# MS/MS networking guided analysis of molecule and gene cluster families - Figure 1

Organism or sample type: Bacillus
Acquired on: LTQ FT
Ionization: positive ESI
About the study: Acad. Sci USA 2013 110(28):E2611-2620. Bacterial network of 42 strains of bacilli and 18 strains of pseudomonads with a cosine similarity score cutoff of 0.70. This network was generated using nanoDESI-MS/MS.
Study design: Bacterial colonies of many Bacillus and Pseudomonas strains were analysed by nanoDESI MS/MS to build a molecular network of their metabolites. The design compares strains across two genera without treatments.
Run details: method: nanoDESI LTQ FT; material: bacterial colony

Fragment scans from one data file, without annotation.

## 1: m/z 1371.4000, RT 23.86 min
strong (>30%): 543.3179 705.3313 785.2783 867.2880 987.2142 1010.4542 1028.9625 1127.3683 1200.3942 1241.0393 1337.5712 1350.2190 1352.3301 1354.8506
medium (5-30%): 523.6532 623.6151 730.8575 827.6714 852.3021 941.6738 964.5146 1063.4723 1098.6077 1108.9142 1118.4187 1121.8690 1166.0280 1173.5231 1201.0834 1202.2899 1224.2297 1230.4315 1294.5082 1305.7360 1307.4928 1351.4879

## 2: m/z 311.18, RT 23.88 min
strong (>30%): 292.2009 293.1328
medium (5-30%): 166.1694 179.1826 195.2412 196.2126 197.2123 212.2446 220.2475 222.2471 225.2210 238.2829 239.2258 240.2441 247.2408 250.2108 251.1965 252.1624 253.2167 256.3076 264.2383 265.2814 266.1329 267.2351 268.1504 283.3158 294.2830 295.3440 303.3564
weak (<5%): 207.1634 215.2576 224.0344 229.2045 241.2334 258.0526 301.3664

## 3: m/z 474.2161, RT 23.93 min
strong (>30%): 455.3563 456.4492
medium (5-30%): 246.2916 261.3246 310.1768 311.1252 312.1405 326.2535 327.3297 338.2552 342.3947 344.2808 345.3271 347.3004 353.1454 354.3584 358.2738 360.3997 371.3460 383.3492 384.2062 385.3130 386.2704 395.3149 411.3337 413.1111 414.3058 429.4402 430.3616 431.3003 437.3914 438.4176 442.9288 457.2364 464.2778 464.8866

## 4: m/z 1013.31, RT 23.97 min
strong (>30%): 671.2814 689.2541 833.2814 851.3103 953.3279
medium (5-30%): 509.2182 527.3021 672.3112 690.2908 791.2787 834.3035 852.3790 893.2572 954.3312 995.4012
weak (<5%): 347.1760 510.2130 629.3206 792.3051 894.3091 996.4410

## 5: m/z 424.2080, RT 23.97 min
strong (>30%): 250.3122 407.2947 408.3965
medium (5-30%): 232.2552 233.2392 252.2676 372.2913 391.2540 409.3459
weak (<5%): 234.2399 373.3033 390.1948

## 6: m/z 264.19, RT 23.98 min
strong (>30%): 245.1472 246.1339 255.2065
medium (5-30%): 120.1616 146.1174 150.1298 174.1520 183.2098 199.0820 200.1004 202.9728 204.0363 217.1925 219.1359 220.1238 221.2460 227.2647 228.1846 232.0915 233.2519 234.1077 235.1791 247.1646 262.1466
weak (<5%): 119.0795 126.9363 173.1443 175.2206 178.1386 184.1970 186.1801 202.2603 206.2538 222.2493 231.1305 237.1848

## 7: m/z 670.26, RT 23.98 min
strong (>30%): 509.2333 651.3080 652.3629
medium (5-30%): 347.2543 441.2937 498.2034 504.2480 507.1698 508.2004 522.2763 523.3649 527.2863 528.4331 540.3718 541.2712 549.2460 554.3866 555.3576 556.4683 579.4575 588.3964 609.4686 622.2265 625.3535 626.4073 627.3167 634.2783 639.2577 653.3730 660.0173 661.1567
weak (<5%): 407.3423 535.4246 537.5886 604.7935 610.5154

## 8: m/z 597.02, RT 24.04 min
strong (>30%): 425.3589 426.2660 434.4217 507.5446 515.4148 578.2969 579.3268 580.3913
medium (5-30%): 345.2325 353.1892 415.2538 417.2874 435.2467 449.1820 450.3159 461.2411 465.2270 466.3306 467.2922 468.3719 469.2830 481.3068 482.3268 483.3937 505.8221 516.3654 523.5671 528.3389 535.5392 550.1200 552.3259 553.3655 567.2491 586.7610 587.4289 588.3711

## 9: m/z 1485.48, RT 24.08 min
strong (>30%): 499.2906 672.7842 723.1684 834.3418 981.2373 998.1189 1068.5443 1080.5330 1097.3313 1112.6212 1118.7026 1130.5693 1140.3077 1150.2473 1159.1326 1175.6198 1186.6407 1232.2209 1307.1702 1321.9594 1323.6321 1336.4902 1384.4789 1385.8215 1426.7473 1436.8970 1440.7570 1456.1676 1464.3391 1465.6074 1466.9468 1468.7911
medium (5-30%): 980.4698 1153.0061 1313.0071 1467.7273

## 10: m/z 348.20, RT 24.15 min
strong (>30%): 185.0859 329.1630 330.2030
medium (5-30%): 186.1895 202.9652 216.2707 227.1344 228.1432 231.1895 232.1225 233.0696 234.1344 248.2649 257.0714 258.0963 273.1874 274.2994 275.3102 276.2169 287.2054 288.1552 289.0995 292.2637 301.0546 302.2554 303.3451 304.2913 305.3081 312.2694 316.3787 317.2562 318.1975 319.0370 331.1695
weak (<5%): 240.0494 270.2931

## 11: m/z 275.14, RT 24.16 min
strong (>30%): 156.0772 157.0692 158.0535 175.1400 256.2211 257.2144 258.1884 265.2154
medium (5-30%): 112.0890 118.0226 140.0696 142.0912 143.1315 147.1504 154.0717 167.1388 176.1957 184.1842 186.1654 193.1495 204.2439 214.1786 215.2006 228.0479 229.1666 230.2346 232.2253 238.1654 239.1613 244.2997 247.2438 266.3027
weak (<5%): 115.1311 185.2387 200.1172 203.1028

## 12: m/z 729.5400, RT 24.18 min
strong (>30%): 609.1216 710.2655 711.4034 712.2850
medium (5-30%): 226.1215 386.3084 387.3343 429.2289 445.2836 448.3498 485.4026 486.4478 497.0614 500.1932 524.2612 526.6942 527.4720 549.2133 558.2533 563.1111 565.2520 566.3708 580.5219 591.1168 595.4744 599.2177 608.3063 610.2888 613.2872 614.3711 669.1554 684.3552 693.0393 698.1063 699.1836 713.1610

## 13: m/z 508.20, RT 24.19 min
strong (>30%): 347.2613 417.3132 426.2684 489.2477
medium (5-30%): 264.3300 310.2912 311.3064 328.3062 336.3324 345.3045 346.1772 365.1044 379.3340 387.3003 394.3004 407.1283 463.2431 464.2707 471.3862 490.2355 491.2632 498.4256
weak (<5%): 164.9980 185.2368 263.2971 360.2287 376.3096 378.3089 393.3012 408.2618 418.1700 437.2298 472.4362 473.3802 477.3092 478.5347

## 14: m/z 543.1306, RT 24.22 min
strong (>30%): 201.2108 444.3087 524.2383 525.1486 526.4496
medium (5-30%): 200.1488 292.9992 363.2521 365.2285 370.9315 379.0701 394.3650 396.3388 398.4239 408.9800 410.6886 412.4177 414.3105 415.2035 423.3191 427.3049 428.1823 429.4164 431.3568 446.1804 452.1349 469.8806 480.3805 483.2715 498.1807 499.3842 507.0677 508.2644 533.3508 533.9557 535.2191

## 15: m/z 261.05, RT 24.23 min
strong (>30%): 129.1145 242.2455 243.1762 244.2306
medium (5-30%): 86.1202 147.1585 171.9816 197.1158 225.2632 226.2245
weak (<5%): 140.1133 143.1759 173.1049 180.1748 201.2056 214.2671 215.2570 217.2422 224.2675 227.2378 230.0872 232.0066

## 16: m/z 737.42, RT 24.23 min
strong (>30%): 718.3044 719.3239 720.3795
medium (5-30%): 492.2843 493.3759 508.4003 527.3676 528.3498 574.2122 575.3238 589.3799 590.3146 604.2502 605.6124 606.4780 607.3365 608.4329 616.1296 617.0793 618.2122 621.2444 622.3897 623.3725 675.5958 676.4111 677.2872 678.1777 692.3552 693.4214 700.2584 701.2977 702.3224 706.4244 707.5936 727.2417 728.3979

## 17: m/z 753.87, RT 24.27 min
strong (>30%): 429.1914 734.2637 735.1996 736.2950
medium (5-30%): 249.1642 267.1019 411.1642 524.5444 531.3016 559.0231 591.2825 593.2160 605.5487 606.5449 607.2968 621.2286 622.2761 623.3930 624.3783 625.3795 633.3254 634.3716 635.4229 637.3317 638.2602 639.3170 640.3286 692.5144 693.3525 694.2886 708.3326 709.3134 710.3380 723.3473 737.3181 743.7335

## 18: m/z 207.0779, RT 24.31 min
strong (>30%): 189.0853
medium (5-30%): 162.0805 188.0473 190.1681
weak (<5%): 84.0528 164.1149 179.1911 198.1010

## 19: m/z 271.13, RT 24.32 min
strong (>30%): 182.1200 200.0683
medium (5-30%): 165.1677 211.1986 225.1854 227.0790 253.1535
weak (<5%): 207.1787 252.1277 254.1629

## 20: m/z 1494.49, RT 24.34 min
strong (>30%): 977.5714 995.5067 996.6212 1109.6132 1457.6935 1464.7902 1474.7672 1475.8273
medium (5-30%): 782.8550 884.4236 933.5958 960.3287 963.3445 967.5853 976.5232 978.5173 980.4602 994.4451 1081.8842 1090.8447 1092.7555 1093.8373 1095.6685 1108.4362 1110.5482 1111.4904 1145.7769 1151.5570 1376.9414 1393.3512 1412.3994 1446.6454 1456.7809 1458.7930 1465.7458 1476.8771

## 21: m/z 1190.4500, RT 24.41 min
strong (>30%): 1029.2565 1131.3262
medium (5-30%): 685.2531 705.2926 849.3892 867.4231 1011.3666 1071.4655 1171.3945 1172.2665 1173.2659
weak (<5%): 687.1537 761.2301 866.4768 969.1674 1075.5416 1091.5303 1129.9481 1145.0223 1146.3701

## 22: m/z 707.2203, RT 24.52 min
strong (>30%): 527.2933 533.3057 543.1929 645.3120 685.4069 686.3315 687.3143 688.3195
medium (5-30%): 361.2567 362.2632 363.2624 381.0420 429.3444 525.2992 541.4101 542.4675 556.3033 557.3990 558.3971 573.3729 575.3923 576.2585 584.2900 587.3225 588.3326 589.3654 590.3708 591.3700 614.5096 643.1500 644.2640 660.5013 661.4144 668.5304 695.2037 696.0333

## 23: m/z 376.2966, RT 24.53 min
strong (>30%): 260.2543 357.2326 358.2362 359.3441
medium (5-30%): 118.1041 129.0487 130.0400 147.1589 183.0798 204.1846 205.2527 213.2633 214.2164 228.2448 229.1930 238.2540 244.1882 245.1633 246.1379 247.1861 255.1145 258.2589 262.2560 313.2086 315.2618 316.1310 329.3538 331.2607 332.1761 333.3227 339.2417 340.2178 345.2577 360.2484 366.3495 367.6763

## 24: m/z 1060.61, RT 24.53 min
strong (>30%): 707.5376 708.5566 723.4935 815.5414 816.4950 946.7448 947.7142 1041.6425 1042.6982
medium (5-30%): 391.4460 463.3022 464.4328 479.3111 594.4610 595.5780 610.3468 709.5022 718.4958 742.7012 743.6293 744.5914 814.5369 817.5532 830.5403 945.8033 960.6897 961.6576 962.6852 987.7168 988.7023 989.5262 1015.6256 1016.5474 1031.7136 1032.6694 1033.7161

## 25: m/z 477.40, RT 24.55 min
strong (>30%): 387.2075 458.2563 459.2479
medium (5-30%): 226.0408 278.1999 305.2980 314.1579 315.0717 316.2056 329.2626 330.2485 347.1906 348.3637 356.3012 357.3630 361.1883 362.2652 363.2537 369.2808 404.3702 405.3193 432.3242 433.2633 434.2989 440.2845 441.4299 448.3005 460.1733 467.4440
weak (<5%): 255.0841 272.3176 327.1407 333.2342 345.2874 378.3467 403.3195

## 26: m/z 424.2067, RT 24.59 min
strong (>30%): 371.4485 389.3613 390.3924 406.0445
medium (5-30%): 231.9653 372.3808
weak (<5%): 330.3991

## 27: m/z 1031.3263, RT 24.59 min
strong (>30%): 527.1890
medium (5-30%): 868.3575 970.2371 971.2590 1012.5837
weak (<5%): 707.4640 786.4998 867.4257 869.2855 870.1572 911.2747 972.4242 1013.4381 1014.3593

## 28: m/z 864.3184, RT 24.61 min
strong (>30%): 845.4016 846.5326 847.4633
medium (5-30%): 581.1415 633.3574 676.8673 678.4388 683.7876 689.3237 700.9171 702.1586 716.3374 730.8424 732.1354 732.8873 734.5232 735.3475 744.2090 748.3582 749.4272 750.5244 760.9182 762.3447 764.9406 775.6160 792.5048 801.3434 802.6222 803.6184 819.3373 820.2760 821.2589 827.7661 833.1451 848.4460 854.2109

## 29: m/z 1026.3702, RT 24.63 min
strong (>30%): 1006.6604 1007.4572 1008.3656 1009.1589
medium (5-30%): 499.2712 521.1512 522.1035 731.2397 743.2228 779.5764 796.2363 809.0128 836.5891 851.4266 862.9357 864.0958 878.2133 892.8237 894.1896 897.0884 897.7247 905.5076 909.7190 910.4973 942.1571 944.0889 952.1625 981.2578 982.2300 983.2981 989.4387 990.4397 995.6500 996.3295 1004.3129 1009.8176

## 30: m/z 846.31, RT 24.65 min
strong (>30%): 325.1257 569.2460 827.3960 828.3790 829.3986
medium (5-30%): 502.9573 504.2294 570.6145 572.2655 599.6302 631.4140 645.6237 674.2445 675.2394 681.3984 689.0718 697.6681 698.4536 699.2374 713.3110 718.4290 725.1356 726.4621 729.2149 730.4343 731.4200 732.3523 743.7626 756.2390 784.4391 785.3826 801.5262 802.4828 803.5001 811.6488 830.4723

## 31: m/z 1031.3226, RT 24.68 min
strong (>30%): 527.2006 528.2394
medium (5-30%): 529.1835 690.3796 870.2010 972.3049 973.4790 1014.4399 1015.3888 1016.4397
weak (<5%): 595.5192 707.8058 749.2747 787.9066 788.7732 789.5530 801.6458 832.2384 872.4104 899.4650 913.3733 918.1713 934.7051 942.4019 960.7076 969.6128 971.4822 988.4413 989.3542 996.3342 997.5365 1002.3040 1003.5331 1004.7947 1012.7303

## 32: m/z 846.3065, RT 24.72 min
strong (>30%): 829.3571 830.4041
medium (5-30%): 325.1677 343.1514 434.3236 505.1457 515.3195 569.4584 587.4591 596.2585 603.2066 621.4019 633.4949 652.1395 675.5795 677.4049 684.3015 685.5637 686.3876 691.4023 700.3169 701.1942 718.3359 719.2223 727.2807 731.9780 734.4282 757.2562 767.5216 787.2882 803.4047 804.4771 817.0967 817.7045 831.3644 838.1653

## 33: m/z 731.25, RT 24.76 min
strong (>30%): 389.3996 509.1786 671.3575 712.3212 713.4277 714.4154
medium (5-30%): 407.2466 467.3376 470.2750 502.1900 527.0883 528.2609 539.7577 559.4690 567.6943 568.5542 569.4364 602.4255 610.0533 611.0035 612.3126 613.7906 615.5412 616.4886 617.4640 618.3337 631.3740 659.5151 670.4156 672.4296 686.4426 687.4257 688.5131 695.4105 715.4530 721.0530

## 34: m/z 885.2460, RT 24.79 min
strong (>30%): 865.4159 866.4294 867.3920
medium (5-30%): 522.1339 539.4258 542.1527 543.1703 614.1825 642.5527 669.4286 723.1773 728.2087 737.4637 738.4602 755.3383 756.4480 768.3864 769.2698 770.4032 781.6876 786.1873 794.2937 803.8462 822.3386 823.4086 824.3160 825.4203 839.3840 840.2692 841.3458 847.6334 849.2449 854.0200 855.4618 868.3541 874.6758

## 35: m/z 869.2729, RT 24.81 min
strong (>30%): 705.1591 807.2821 848.3634
medium (5-30%): 505.4956 524.0765 525.1368 527.3701 537.2401 543.3873 599.2163 623.5465 664.8973 685.3993 687.3427 695.2260 696.3479 699.8606 702.3143 706.2839 733.9769 735.4423 739.4575 747.4020 751.9010 776.3206 777.5947 803.8682 808.4376 823.2657 824.3373 829.8973 847.4579 849.3232 850.2706 851.2450 856.5211

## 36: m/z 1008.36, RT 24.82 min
strong (>30%): 325.1256 988.5060 989.4886 990.5079 991.4038
medium (5-30%): 486.4135 487.0477 648.6792 665.2676 731.2086 754.9768 765.4358 835.9500 844.6174 851.3004 859.6617 860.6399 862.4491 875.4723 876.6050 877.5525 879.5037 886.1555 887.1974 887.8007 895.5059 896.5374 917.8892 946.3716 947.2506 962.4406 963.2646 964.3535 971.1510 972.3361 976.3204

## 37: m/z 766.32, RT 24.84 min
strong (>30%): 650.3676 747.3738 748.3494 749.3850
medium (5-30%): 261.2496 423.1453 424.1222 515.3346 527.3335 534.4630 537.3655 585.1536 585.9706 594.0270 594.8011 603.1438 604.3386 619.2429 620.2935 636.3074 637.4744 645.2217 646.2930 651.4560 684.5037 704.4487 705.2325 706.2367 721.3505 722.2799 723.1577 729.1537 730.3127 731.3678 735.5349 756.2626

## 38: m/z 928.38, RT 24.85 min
strong (>30%): 585.2455 633.1481 908.5619 909.4226 910.4880
medium (5-30%): 497.2167 504.1348 515.3104 584.6108 586.2992 634.2697 675.1892 726.5887 732.9174 765.2802 779.4641 780.4674 791.3953 795.6311 798.3387 807.1881 813.5193 838.2747 854.4080 865.5525 866.5387 867.5193 868.2996 882.8434 883.6149 884.5891 891.3951 892.3850 897.4684 911.5759 917.5393

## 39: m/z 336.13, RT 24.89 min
strong (>30%): 275.0252 317.1618 318.1731
medium (5-30%): 199.2214 204.1798 215.0663 245.2276 247.1959 254.8891 261.2674 276.0079 277.1108 289.1988 290.3526 291.2147 299.2462 305.2978 313.1511 319.3574 326.2259 326.8492
weak (<5%): 179.1708 205.1424 218.2579 219.1425 260.3029 264.1946 278.0388 278.9397 307.2136 308.1992 312.3629 314.0957 320.2101 327.9528 329.7774

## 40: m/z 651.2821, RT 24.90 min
strong (>30%): 632.4080 633.2776 641.2256 642.9130
medium (5-30%): 406.2957 456.0949 479.3315 480.2144 489.4064 518.3228 519.3279 521.3670 522.2838 530.3137 531.2709 534.4208 535.3750 537.4484 539.5781 551.3775 560.2445 568.7369 571.4555 572.6558 590.1129 591.2997 592.1313 606.0732 607.4630 608.2762 615.2413 620.1181 623.3234 631.7766 634.1996 642.1102
